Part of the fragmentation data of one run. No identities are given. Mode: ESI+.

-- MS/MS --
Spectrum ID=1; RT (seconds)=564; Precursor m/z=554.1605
Product m/z | Abundance
----- | -----
207.0376 | 289
223.0678 | 955
224.0680 | 159
225.0478 | 802
267.0029 | 347
281.0545 | 567
282.0522 | 162
285.0129 | 668
286.0108 | 155
299.0638 | 908
300.0663 | 218
355.0712 | 999
356.0724 | 288
357.0707 | 206

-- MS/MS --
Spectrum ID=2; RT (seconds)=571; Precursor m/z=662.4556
Product m/z | Abundance
----- | -----
95.0925 | 72
219.2121 | 40
237.2229 | 90
254.2504 | 42
268.2664 | 60
285.2505 | 50
299.2602 | 89
311.2608 | 48
519.4400 | 78
521.4548 | 999
522.4619 | 349
523.4717 | 541
524.4760 | 97

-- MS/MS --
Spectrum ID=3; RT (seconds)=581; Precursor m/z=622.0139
Product m/z | Abundance
----- | -----
274.9377 | 135
331.9507 | 172
351.9613 | 132
393.9742 | 270
413.9720 | 231
415.9772 | 152
455.9899 | 222
475.9914 | 212
477.9879 | 411
481.4227 | 461
482.4272 | 169
540.0081 | 999
541.0085 | 149
558.0176 | 228

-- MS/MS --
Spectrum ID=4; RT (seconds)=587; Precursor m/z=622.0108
Product m/z | Abundance
----- | -----
269.9411 | 160
289.9468 | 297
331.9599 | 211
351.9606 | 326
393.9725 | 584
413.9738 | 219
415.9787 | 238
455.9931 | 165
475.9905 | 280
477.9889 | 560
481.4248 | 547
482.4288 | 194
540.0011 | 999
558.0175 | 339

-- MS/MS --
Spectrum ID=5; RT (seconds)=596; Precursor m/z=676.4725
Product m/z | Abundance
----- | -----
109.1084 | 49
123.1214 | 47
219.2146 | 45
237.2268 | 104
268.2659 | 103
280.2644 | 87
299.2611 | 102
311.2601 | 61
533.4551 | 151
534.4560 | 49
535.4716 | 999
536.4735 | 391
537.4862 | 516
538.4880 | 140

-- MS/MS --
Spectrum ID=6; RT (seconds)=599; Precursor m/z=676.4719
Product m/z | Abundance
----- | -----
95.0940 | 42
135.1207 | 44
219.2161 | 44
237.2243 | 116
268.2668 | 101
280.2632 | 52
299.2616 | 90
311.2602 | 64
533.4545 | 176
534.4562 | 79
535.4722 | 999
536.4731 | 457
537.4853 | 487
538.4927 | 161

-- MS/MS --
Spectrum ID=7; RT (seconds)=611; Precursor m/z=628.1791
Product m/z | Abundance
----- | -----
207.0365 | 105
223.0674 | 402
224.0680 | 102
225.0469 | 255
267.0022 | 187
281.0538 | 276
285.0117 | 407
299.0636 | 473
300.0637 | 146
341.0184 | 121
355.0710 | 999
356.0712 | 353
357.0688 | 165
359.0305 | 276

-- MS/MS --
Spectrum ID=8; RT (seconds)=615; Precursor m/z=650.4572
Product m/z | Abundance
----- | -----
109.1075 | 73
111.1226 | 50
123.1224 | 44
211.2078 | 52
237.2254 | 42
254.2483 | 95
268.2640 | 91
285.2473 | 59
299.2609 | 45
507.4392 | 659
508.4483 | 300
509.4573 | 999
510.4594 | 381
511.4646 | 54

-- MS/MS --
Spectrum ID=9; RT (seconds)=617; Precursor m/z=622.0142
Product m/z | Abundance
----- | -----
287.9531 | 170
289.9481 | 201
290.9286 | 153
331.9556 | 272
351.9598 | 156
393.9741 | 385
413.9794 | 223
415.9763 | 151
455.9847 | 306
475.9939 | 313
477.9912 | 441
540.0066 | 999
541.0093 | 190
558.0197 | 395

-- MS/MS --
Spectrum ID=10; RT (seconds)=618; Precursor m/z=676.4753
Product m/z | Abundance
----- | -----
109.1081 | 54
121.1049 | 59
219.2134 | 79
237.2241 | 92
268.2643 | 85
280.2646 | 88
299.2592 | 70
311.2594 | 75
533.4550 | 430
534.4543 | 177
535.4695 | 999
536.4739 | 395
537.4841 | 343
538.4880 | 125

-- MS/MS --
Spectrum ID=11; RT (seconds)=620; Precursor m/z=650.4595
Product m/z | Abundance
----- | -----
95.0907 | 46
211.2085 | 51
268.2658 | 91
285.2448 | 69
299.2615 | 79
507.4386 | 433
508.4440 | 161
509.4536 | 999
510.4567 | 366
511.4648 | 56
647.4335 | 54

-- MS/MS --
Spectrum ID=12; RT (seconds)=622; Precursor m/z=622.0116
Product m/z | Abundance
----- | -----
269.9419 | 138
289.9482 | 100
331.9590 | 137
351.9712 | 130
393.9722 | 194
413.9843 | 137
455.9856 | 221
475.9951 | 282
477.9881 | 320
481.4222 | 163
540.0092 | 999
541.0052 | 123
558.0172 | 288

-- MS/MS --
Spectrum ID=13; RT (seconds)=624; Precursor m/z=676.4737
Product m/z | Abundance
----- | -----
95.0939 | 43
135.1209 | 45
219.2150 | 47
237.2252 | 113
268.2665 | 100
280.2672 | 101
299.2597 | 75
311.2578 | 113
533.4574 | 393
534.4603 | 174
535.4728 | 999
536.4752 | 398
537.4857 | 351
538.4875 | 126

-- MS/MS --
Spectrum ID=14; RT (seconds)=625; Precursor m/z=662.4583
Product m/z | Abundance
----- | -----
95.0918 | 58
135.1246 | 43
211.2102 | 48
237.2233 | 52
254.2552 | 69
268.2664 | 75
299.2618 | 80
521.4561 | 999
522.4607 | 299
523.4691 | 568
524.4702 | 112

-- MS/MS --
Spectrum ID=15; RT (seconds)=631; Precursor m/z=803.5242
Product m/z | Abundance
----- | -----
301.1433 | 117
413.2657 | 999
414.2677 | 219

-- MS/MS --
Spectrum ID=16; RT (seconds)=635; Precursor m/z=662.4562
Product m/z | Abundance
----- | -----
109.1066 | 70
211.2097 | 47
237.2295 | 53
254.2535 | 44
266.2494 | 49
268.2666 | 87
299.2634 | 110
521.4546 | 999
522.4584 | 355
523.4702 | 574
524.4746 | 138

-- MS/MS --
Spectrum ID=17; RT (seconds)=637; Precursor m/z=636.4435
Product m/z | Abundance
----- | -----
268.2654 | 109
271.2283 | 52
299.2592 | 52
495.4405 | 999
496.4400 | 400
497.4401 | 66
599.3309 | 52

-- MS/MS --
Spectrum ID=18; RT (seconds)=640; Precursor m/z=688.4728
Product m/z | Abundance
----- | -----
223.0676 | 243
225.0467 | 242
237.2246 | 213
281.0564 | 196
299.0644 | 327
344.9775 | 194
355.0715 | 172
359.0309 | 199
400.9839 | 365
401.9856 | 194
415.0378 | 284
418.9953 | 294
547.4720 | 999
548.4745 | 380

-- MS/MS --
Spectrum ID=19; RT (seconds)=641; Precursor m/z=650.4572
Product m/z | Abundance
----- | -----
95.0936 | 46
211.2106 | 73
254.2536 | 64
268.2672 | 65
285.2477 | 64
299.2590 | 105
507.4398 | 195
508.4432 | 76
509.4566 | 999
510.4586 | 380
511.4618 | 69

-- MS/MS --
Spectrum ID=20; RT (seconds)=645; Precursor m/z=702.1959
Product m/z | Abundance
----- | -----
223.0679 | 400
225.0473 | 245
267.0027 | 206
281.0549 | 310
285.0123 | 369
299.0649 | 513
300.0650 | 132
341.0201 | 233
355.0718 | 999
356.0717 | 324
357.0693 | 188
359.0300 | 455
360.0305 | 107
429.0869 | 136

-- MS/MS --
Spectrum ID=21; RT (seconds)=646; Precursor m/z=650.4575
Product m/z | Abundance
----- | -----
211.2091 | 95
254.2518 | 56
268.2672 | 84
285.2441 | 67
299.2618 | 52
507.4413 | 163
508.4466 | 67
509.4582 | 999
510.4610 | 385
511.4657 | 70

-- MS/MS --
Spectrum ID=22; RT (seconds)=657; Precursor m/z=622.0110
Product m/z | Abundance
----- | -----
269.9394 | 147
289.9438 | 164
290.9306 | 157
331.9556 | 191
351.9615 | 167
393.9707 | 385
413.9775 | 229
415.9660 | 164
455.9925 | 117
475.9907 | 388
477.9890 | 482
540.0041 | 999
541.0065 | 207
558.0140 | 315

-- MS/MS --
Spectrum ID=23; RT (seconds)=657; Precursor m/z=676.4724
Product m/z | Abundance
----- | -----
237.2270 | 80
268.2663 | 88
280.2651 | 53
299.2643 | 79
311.2612 | 57
533.4546 | 196
534.4592 | 75
535.4716 | 999
536.4737 | 381
537.4852 | 182
538.4890 | 48

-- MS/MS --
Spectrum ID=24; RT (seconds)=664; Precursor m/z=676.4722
Product m/z | Abundance
----- | -----
237.2254 | 123
268.2696 | 111
280.2674 | 66
299.2633 | 69
311.2625 | 58
533.4523 | 132
534.4608 | 52
535.4725 | 999
536.4741 | 337
537.4848 | 184

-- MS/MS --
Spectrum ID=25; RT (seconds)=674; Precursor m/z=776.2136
Product m/z | Abundance
----- | -----
223.0673 | 267
225.0484 | 110
267.0025 | 120
281.0543 | 247
285.0136 | 235
299.0637 | 396
300.0649 | 116
341.0193 | 240
355.0711 | 999
356.0720 | 293
357.0686 | 178
359.0301 | 406
371.1033 | 132
429.0886 | 167

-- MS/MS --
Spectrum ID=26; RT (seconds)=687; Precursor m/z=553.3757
Product m/z | Abundance
----- | -----
263.2017 | 76
313.1835 | 999
314.1858 | 173
315.1828 | 53

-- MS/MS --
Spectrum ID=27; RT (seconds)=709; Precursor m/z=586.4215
Product m/z | Abundance
----- | -----
306.1262 | 67
362.1895 | 132
418.2490 | 387
419.2530 | 76
474.3118 | 999
475.3126 | 278
476.3157 | 43
530.3739 | 367
531.3781 | 101

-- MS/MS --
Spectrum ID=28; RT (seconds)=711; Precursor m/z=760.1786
Product m/z | Abundance
----- | -----
207.0366 | 119
223.0679 | 561
225.0476 | 289
267.0017 | 168
281.0548 | 362
285.0123 | 257
299.0636 | 625
300.0647 | 139
301.0618 | 104
355.0706 | 999
356.0712 | 350
357.0677 | 173
359.0299 | 160
371.1020 | 116

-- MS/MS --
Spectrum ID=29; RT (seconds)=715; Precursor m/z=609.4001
Product m/z | Abundance
----- | -----
369.2093 | 999
441.2235 | 836

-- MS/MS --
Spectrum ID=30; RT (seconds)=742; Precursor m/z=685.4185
Product m/z | Abundance
----- | -----
496.2722 | 540
552.3332 | 999
553.3340 | 455

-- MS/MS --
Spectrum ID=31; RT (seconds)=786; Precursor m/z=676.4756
Product m/z | Abundance
----- | -----
237.2251 | 88
268.2662 | 66
280.2673 | 54
299.2590 | 69
311.2600 | 54
533.4550 | 63
535.4725 | 999
536.4732 | 380
537.4838 | 175

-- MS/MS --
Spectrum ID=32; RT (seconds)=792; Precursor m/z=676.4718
Product m/z | Abundance
----- | -----
225.2215 | 45
237.2242 | 99
268.2647 | 63
280.2643 | 53
299.2597 | 58
311.2611 | 57
533.4564 | 65
535.4701 | 999
536.4718 | 364
537.4852 | 161
538.4830 | 58

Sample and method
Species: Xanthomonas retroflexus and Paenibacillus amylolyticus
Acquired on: microTOF LC
This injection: medium: 50% tryptic soy agar; extract: pooled methanol, butanol and ethyl acetate; treatment: co-culture interaction zone; time: 24 h
Dataset: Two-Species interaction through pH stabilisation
